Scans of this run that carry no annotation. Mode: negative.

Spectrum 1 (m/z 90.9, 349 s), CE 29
71.0 <15> 88.9 <19> 90.8 <999>

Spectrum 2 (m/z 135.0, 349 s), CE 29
90.9 <999> 134.9 <75>

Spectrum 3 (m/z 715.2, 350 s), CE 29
281.2 <31> 283.2 <999> 357.1 <31> 532.7 <158> 533.5 <431>
534.6 <91> 535.7 <32> 551.7 <236> 552.7 <40> 625.6 <51>
683.7 <149> 684.7 <69> 697.7 <71> 715.5 <95>

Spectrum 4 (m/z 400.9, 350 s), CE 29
120.2 <64> 135.0 <50> 148.9 <124> 160.7 <64> 185.7 <178>
194.3 <117> 259.2 <85> 267.0 <77> 269.1 <145> 280.0 <386>
283.4 <268> 294.9 <113> 310.2 <94> 311.2 <663> 315.2 <228>
320.2 <54> 357.1 <393> 363.6 <174> 367.8 <362> 369.2 <210>
370.4 <148> 373.2 <50> 383.5 <999> 385.6 <257> 387.0 <185>
387.7 <153> 388.7 <125> 400.9 <629>

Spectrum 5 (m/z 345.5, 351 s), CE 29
313.2 <999> 314.3 <236> 331.2 <317> 332.2 <90>

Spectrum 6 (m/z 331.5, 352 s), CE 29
313.3 <999> 314.3 <230> 331.4 <292>

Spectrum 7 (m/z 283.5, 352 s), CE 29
170.9 <46> 265.3 <999> 266.4 <214> 283.3 <779>

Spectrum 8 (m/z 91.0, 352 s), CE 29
70.9 <12> 88.8 <20> 90.7 <999>

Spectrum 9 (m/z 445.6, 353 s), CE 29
191.0 <123> 295.2 <49> 313.3 <999> 314.2 <216> 331.3 <217>
332.3 <49> 415.3 <406> 416.3 <130> 427.5 <149> 428.5 <49>

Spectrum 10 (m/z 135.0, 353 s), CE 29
90.8 <999> 116.9 <54> 134.9 <207>

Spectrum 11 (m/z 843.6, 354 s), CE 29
559.3 <999> 560.4 <223> 565.4 <330> 566.4 <76>

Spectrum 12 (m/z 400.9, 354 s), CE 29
258.2 <71> 269.1 <216> 281.4 <84> 283.3 <999> 300.5 <78>
311.2 <462> 317.3 <103> 320.4 <76> 324.4 <71> 331.5 <190>
332.5 <194> 345.5 <135> 355.6 <132> 356.5 <413> 357.3 <266>
358.3 <209> 359.1 <192> 363.8 <63> 367.5 <131> 369.7 <68>
371.3 <403> 373.8 <75> 383.2 <332> 384.4 <103> 385.2 <148>
386.4 <130> 398.6 <63> 401.0 <891>

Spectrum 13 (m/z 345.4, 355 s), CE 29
313.3 <999> 314.3 <237> 331.3 <330> 332.3 <86>

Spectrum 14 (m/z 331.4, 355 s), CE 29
313.2 <999> 314.2 <239> 331.3 <298>

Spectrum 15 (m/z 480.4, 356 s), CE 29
408.7 <162> 409.4 <999> 410.4 <187> 421.4 <30> 422.9 <31>
424.3 <744> 425.4 <189> 437.4 <44>

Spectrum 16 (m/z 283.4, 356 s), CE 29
150.0 <41> 165.1 <33> 184.0 <38> 204.3 <30> 209.3 <59>
210.9 <52> 238.1 <85> 239.1 <90> 253.2 <36> 263.3 <32>
264.2 <50> 265.3 <999> 266.1 <200> 268.3 <43> 283.3 <734>

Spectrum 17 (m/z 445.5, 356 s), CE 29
191.0 <119> 295.2 <57> 313.3 <999> 314.4 <191> 331.3 <201>
332.4 <49> 415.3 <358> 416.4 <129> 427.5 <132> 428.5 <52>

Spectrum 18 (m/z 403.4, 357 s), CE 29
148.8 <104> 313.2 <780> 314.2 <175> 331.3 <169> 332.3 <39>
387.4 <999> 388.5 <290>

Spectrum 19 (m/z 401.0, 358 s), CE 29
135.1 <180> 140.1 <140> 146.9 <146> 188.9 <130> 269.0 <373>
270.3 <146> 283.2 <435> 311.2 <493> 314.9 <179> 316.3 <165>
328.4 <133> 329.4 <180> 332.1 <445> 337.1 <188> 339.2 <323>
343.1 <226> 345.2 <154> 350.1 <130> 356.8 <999> 368.3 <314>
369.6 <178> 372.3 <327> 373.6 <141> 381.3 <133> 382.8 <223>
383.6 <649> 384.4 <162> 401.2 <132>

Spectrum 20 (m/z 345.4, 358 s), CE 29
313.2 <999> 314.3 <218> 331.3 <320> 332.3 <83>

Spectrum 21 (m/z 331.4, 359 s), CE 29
313.3 <999> 314.3 <227> 331.2 <300>

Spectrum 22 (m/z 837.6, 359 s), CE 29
559.3 <999> 560.4 <241>

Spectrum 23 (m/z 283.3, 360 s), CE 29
152.7 <29> 163.0 <35> 178.9 <58> 207.1 <36> 221.3 <51>
223.1 <38> 226.2 <36> 238.5 <42> 239.1 <247> 242.6 <33>
252.1 <30> 253.2 <44> 264.6 <85> 265.3 <886> 266.2 <235>
268.2 <50> 283.3 <999>

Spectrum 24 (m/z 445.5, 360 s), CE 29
191.0 <134> 295.3 <60> 313.2 <999> 314.2 <229> 331.3 <216>
332.3 <52> 415.3 <398> 416.4 <135> 427.4 <144> 428.4 <56>

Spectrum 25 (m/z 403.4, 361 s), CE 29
148.8 <110> 313.2 <745> 314.3 <166> 331.3 <159> 332.2 <44>
387.2 <999> 388.3 <314>

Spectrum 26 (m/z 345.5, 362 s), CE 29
313.3 <999> 314.3 <221> 331.3 <330> 332.2 <93>

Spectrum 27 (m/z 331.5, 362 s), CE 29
313.2 <999> 314.3 <234> 331.3 <284>

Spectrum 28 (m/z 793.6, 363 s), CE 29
224.9 <51> 537.3 <999> 538.3 <203> 699.8 <42> 700.8 <60>
701.7 <194> 702.6 <68>

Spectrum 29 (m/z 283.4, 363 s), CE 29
120.6 <46> 169.0 <31> 209.1 <94> 222.0 <67> 224.7 <92>
237.2 <86> 238.2 <178> 239.1 <262> 252.8 <48> 263.8 <55>
264.6 <102> 265.2 <999> 266.2 <165> 267.2 <38> 283.3 <987>

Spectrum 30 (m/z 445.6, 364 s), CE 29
191.0 <113> 295.3 <54> 313.2 <999> 314.3 <201> 331.4 <205>
332.3 <43> 415.3 <383> 416.3 <129> 427.5 <133> 428.4 <53>

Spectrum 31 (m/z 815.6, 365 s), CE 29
537.4 <999> 538.4 <237> 559.3 <841> 560.4 <166>

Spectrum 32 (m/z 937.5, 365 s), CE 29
540.4 <87> 555.2 <999> 627.4 <49> 907.5 <909> 908.6 <97>

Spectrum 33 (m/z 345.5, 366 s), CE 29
313.2 <999> 314.2 <237> 331.3 <330> 332.3 <90>

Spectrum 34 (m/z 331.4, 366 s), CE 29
313.4 <999> 314.3 <195> 331.3 <300>

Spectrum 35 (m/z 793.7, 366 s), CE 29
225.0 <45> 537.3 <999> 538.3 <251> 701.7 <70>

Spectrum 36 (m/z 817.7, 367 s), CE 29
537.3 <806> 538.3 <261> 539.4 <86> 559.3 <999> 560.3 <341>
561.4 <118> 815.7 <168>

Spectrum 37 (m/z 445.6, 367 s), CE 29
190.9 <118> 295.2 <63> 313.3 <999> 314.2 <217> 331.2 <208>
332.4 <44> 415.4 <412> 416.4 <129> 427.4 <144> 428.5 <53>

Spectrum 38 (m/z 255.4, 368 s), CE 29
211.3 <16> 236.2 <15> 237.1 <75> 238.1 <29> 255.1 <999>

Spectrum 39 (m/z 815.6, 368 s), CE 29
537.4 <633> 538.5 <152> 559.4 <999> 560.4 <253>

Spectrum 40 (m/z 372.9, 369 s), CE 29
331.3 <32> 341.2 <999> 355.3 <71> 359.4 <302>

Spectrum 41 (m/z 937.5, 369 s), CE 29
540.3 <93> 555.3 <999> 627.4 <53> 907.5 <966> 908.6 <99>

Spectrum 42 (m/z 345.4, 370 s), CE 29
313.2 <999> 314.2 <217> 331.2 <334> 332.2 <94>

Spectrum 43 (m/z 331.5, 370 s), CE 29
313.3 <999> 314.3 <223> 331.3 <288>

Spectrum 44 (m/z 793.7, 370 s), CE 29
224.9 <37> 537.3 <999> 538.4 <235> 700.6 <33> 701.7 <152>
702.7 <41>

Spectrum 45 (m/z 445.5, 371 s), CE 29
191.0 <117> 295.3 <50> 313.3 <999> 314.3 <212> 331.4 <210>
332.4 <50> 415.4 <407> 416.4 <132> 427.3 <142> 428.4 <55>

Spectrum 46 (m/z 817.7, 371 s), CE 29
537.4 <525> 538.4 <424> 539.4 <158> 559.3 <999> 560.3 <919>
561.3 <340> 562.3 <65> 815.7 <140>

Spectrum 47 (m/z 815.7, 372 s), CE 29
537.5 <489> 538.5 <91> 559.4 <999> 560.4 <250>

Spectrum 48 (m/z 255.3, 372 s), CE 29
237.2 <90> 238.3 <14> 255.2 <999>

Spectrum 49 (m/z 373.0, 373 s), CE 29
255.2 <56> 331.4 <52> 341.3 <999> 342.4 <169> 354.1 <40>
355.3 <120> 359.3 <368> 360.4 <51> 373.3 <72>

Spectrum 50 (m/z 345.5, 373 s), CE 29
313.2 <999> 314.2 <231> 331.3 <326> 332.2 <90>

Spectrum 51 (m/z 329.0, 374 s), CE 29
132.7 <33> 254.3 <41> 255.4 <122> 293.0 <41> 297.5 <46>
299.1 <43> 309.9 <82> 311.2 <999> 312.3 <259> 329.0 <84>

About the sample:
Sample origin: Nicotiana tabacum
Material: leaf
Strain: White Burley
Method: LC-MS negative ion mode, Thermo LTQ
Title: M-CMV infected Nicotiana tabacum
